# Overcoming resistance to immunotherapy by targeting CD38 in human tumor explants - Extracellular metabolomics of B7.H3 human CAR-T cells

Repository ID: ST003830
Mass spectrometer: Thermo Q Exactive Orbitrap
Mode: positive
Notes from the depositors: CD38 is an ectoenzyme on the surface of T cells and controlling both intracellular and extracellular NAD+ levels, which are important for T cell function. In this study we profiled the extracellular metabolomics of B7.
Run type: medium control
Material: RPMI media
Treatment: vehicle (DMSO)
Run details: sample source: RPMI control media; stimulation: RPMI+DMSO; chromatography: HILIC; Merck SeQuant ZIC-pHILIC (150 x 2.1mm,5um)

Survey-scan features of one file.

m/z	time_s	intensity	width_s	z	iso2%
109.101	492	5.2e5	67	-	-
376.135	492	4.8e5	12	-	-
855.841	492	4.3e5	22	-	-
310.096	493	2.3e6	12	-	-
950.601	493	1.2e6	20	-	-
244.064	493	1.1e6	10	-	-
164.067	493	7.7e5	60	-	-
186.076	493	6.6e5	24	-	-
296.073	493	4.6e5	15	-	-
951.491	493	4.5e5	20	-	-
261.054	493	4.3e5	9	-	-
261.108	494	1.8e6	14	1	-
292.085	494	1.5e6	10	-	-
951.268	494	9.2e5	14	-	-
158.154	494	8.0e5	64	-	-
271.092	494	4.4e5	26	-	-
140.071	494	4.2e5	15	-	-
274.075	494	3.7e5	12	-	-
167.053	495	1.7e6	5	-	-
198.088	495	1.1e6	12	-	-
149.024	495	9.1e5	69	-	-
300.645	495	7.6e5	35	2	-
365.174	495	4.5e5	23	-	-
166.046	497	2.0e6	5	-	-
950.489	497	8.1e5	8	3	-
173.092	497	7.5e5	17	-	-
166.043	497	6.6e5	10	-	-
166.065	497	5.1e5	16	-	-
238.071	498	3.3e6	14	1	-
74.024	498	2.8e6	13	-	-
142.074	498	2.3e6	10	-	-
114.066	498	2.1e6	16	-	-
75.026	498	2.0e6	12	-	-
231.145	498	1.8e6	14	-	-
142.576	498	4.1e5	6	-	-
131.016	498	4.1e5	13	-	-
158.056	498	3.8e5	13	-	-
102.055	499	2.5e6	16	-	-
123.041	499	1.8e6	55	-	-
950.712	499	1.7e6	17	-	-
204.009	499	1.5e6	9	-	-
226.071	499	1.2e6	13	-	-
154.044	499	1.1e6	12	-	-
255.134	499	6.5e5	14	-	-
377.141	499	5.2e5	14	-	-
237.108	499	4.2e5	17	-	-
194.049	499	3.4e5	10	-	-
242.066	500	1.9e6	10	-	-
167.053	500	1.8e6	5	-	-
331.099	500	6.3e5	9	-	-
171.064	500	5.6e5	14	-	-
457.150	500	5.1e5	12	-	-
174.063	500	3.9e5	13	-	-
291.640	501	3.0e6	48	2	-
166.048	501	2.0e6	12	-	-
330.059	501	1.4e6	14	-	-
408.061	501	7.3e5	13	-	-
251.039	501	6.6e5	13	-	-
165.996	501	4.9e5	14	-	-
382.064	501	4.9e5	12	-	-
951.601	501	4.4e5	13	-	-
407.064	501	4.2e5	13	-	-
246.082	501	4.0e5	9	-	-
309.042	502	2.5e6	14	1	-
440.157	502	2.4e6	10	1	-
950.934	502	1.9e6	20	-	-
373.152	502	1.1e6	12	-	-
301.140	502	1.1e6	23	-	-
494.152	502	6.3e5	9	-	-
698.663	502	6.1e5	8	-	-
286.064	502	6.0e5	12	-	-
498.111	502	3.4e5	9	-	-
395.133	503	1.9e6	10	1	-
229.130	503	1.0e6	18	-	-
296.098	503	7.4e5	16	-	-
387.020	503	5.5e5	12	-	-
226.083	503	4.8e5	36	-	-
287.060	505	2.7e6	14	-	-
308.046	505	7.8e5	14	-	-
303.090	505	7.6e5	13	-	-
194.093	505	5.5e5	37	-	-
394.137	505	5.1e5	10	-	-
390.178	505	3.6e5	10	-	-
304.087	506	2.9e6	14	1	-
279.119	506	1.4e6	15	-	-
225.048	506	9.0e5	10	-	-
218.078	506	5.6e5	12	-	-
499.108	506	5.4e5	12	-	-
384.167	506	3.9e5	14	-	-
276.144	507	2.2e6	10	1	-
199.083	507	4.6e5	9	-	-
167.045	508	1.4e6	13	-	-
137.035	508	1.1e6	12	-	-
169.061	508	7.4e5	13	-	-
196.061	508	4.9e5	14	-	-
227.066	508	4.6e5	8	-	-
385.136	508	4.3e5	13	-	-
192.087	509	3.3e6	10	1	-
256.093	509	3.1e6	10	1	-
405.190	509	1.9e6	18	-	-
344.135	509	1.3e6	10	-	-
258.110	509	9.6e5	13	-	-
249.054	509	8.1e5	9	-	-
213.088	509	6.5e5	17	-	-
293.098	509	4.7e5	15	-	-
354.103	509	4.1e5	25	-	-
221.113	509	4.0e5	18	-	-
229.082	510	2.7e6	9	1	-
160.061	510	2.1e6	10	-	-
129.066	510	1.8e6	11	-	-
222.097	510	1.7e6	10	-	-
127.050	510	1.5e6	9	-	-
333.093	510	1.1e6	11	-	-
349.092	510	9.8e5	8	-	-
327.110	510	7.3e5	9	-	-
177.088	510	5.7e5	14	-	-
252.108	510	5.4e5	13	-	-
372.142	510	5.3e5	9	-	-
290.124	510	5.3e5	67	-	-
211.019	510	4.0e5	6	-	-
326.089	512	7.5e5	8	-	-
130.098	512	5.4e5	13	-	-
278.135	512	4.1e5	7	-	-
354.084	512	3.8e5	11	-	-
147.077	513	2.9e6	10	-	-
275.088	513	2.6e6	8	1	-
189.087	513	2.5e6	11	-	-
262.129	513	2.4e6	9	-	-
250.092	513	2.3e6	14	1	-
201.087	513	1.8e6	31	-	-
172.061	513	1.3e6	14	-	-
287.135	513	1.3e6	10	-	-
298.094	513	1.1e6	8	-	-
697.995	513	1.1e6	10	3	-
166.071	513	9.4e5	13	-	-
207.098	513	9.0e5	11	-	-
199.072	513	8.8e5	9	-	-
220.082	513	6.4e5	15	-	-
321.093	513	5.5e5	36	-	-
181.061	513	5.1e5	8	-	-
190.071	513	4.8e5	10	-	-
183.077	513	4.5e5	34	-	-
303.050	513	4.3e5	6	-	-
109.076	513	4.3e5	15	-	-
102.091	513	4.0e5	9	-	-
150.066	513	3.9e5	6	-	-
164.092	513	3.7e5	14	-	-
239.139	514	3.3e6	16	1	-
241.130	514	3.2e6	10	1	-
120.066	514	2.9e6	14	-	-
143.045	514	2.1e6	8	-	-
393.118	514	1.4e6	7	-	-
274.103	514	1.1e6	10	-	-
377.087	514	8.1e5	8	-	-
325.052	514	7.7e5	8	-	-
303.119	514	7.6e5	11	-	-
228.098	514	7.2e5	26	-	-
248.077	514	7.1e5	14	-	-
260.124	514	6.7e5	7	-	-
346.079	514	5.7e5	6	-	-
209.056	514	4.4e5	7	-	-
213.095	514	4.2e5	8	-	-
301.035	514	4.2e5	7	-	-
128.034	514	4.0e5	16	-	-
228.087	514	3.8e5	11	-	-
208.082	514	3.6e5	10	-	-
168.069	514	3.5e5	25	-	-
304.101	514	3.4e5	9	-	-
347.076	515	2.4e6	6	-	-
372.131	515	1.3e6	7	-	-
166.091	515	8.5e5	23	-	-
363.050	515	8.0e5	5	-	-
164.056	515	7.8e5	16	-	-
216.087	515	7.8e5	10	-	-
246.108	515	7.2e5	11	-	-
375.071	515	6.7e5	6	-	-
233.063	515	6.0e5	10	-	-
146.045	515	4.9e5	10	-	-
275.124	515	4.4e5	10	-	-
307.026	516	2.8e6	6	-	-
341.124	516	2.4e6	6	-	-
370.115	516	2.3e6	7	1	-
204.087	516	1.9e6	16	-	-
407.076	516	1.7e6	7	-	-
286.140	516	1.6e6	13	-	-
390.106	516	1.6e6	7	-	-
388.163	516	1.3e6	7	-	-
307.066	516	1.3e6	10	-	-
495.078	516	1.0e6	6	-	-
382.152	516	1.0e6	7	-	-
173.056	516	7.9e5	22	-	-
306.030	516	7.8e5	6	-	-
305.098	516	7.6e5	9	-	-
183.087	516	7.2e5	8	-	-
470.168	516	7.0e5	7	-	-
323.000	516	6.7e5	5	-	-
289.055	516	6.4e5	13	-	-
215.067	516	6.2e5	9	-	-
369.119	516	6.0e5	6	-	-
346.125	516	6.0e5	9	-	-
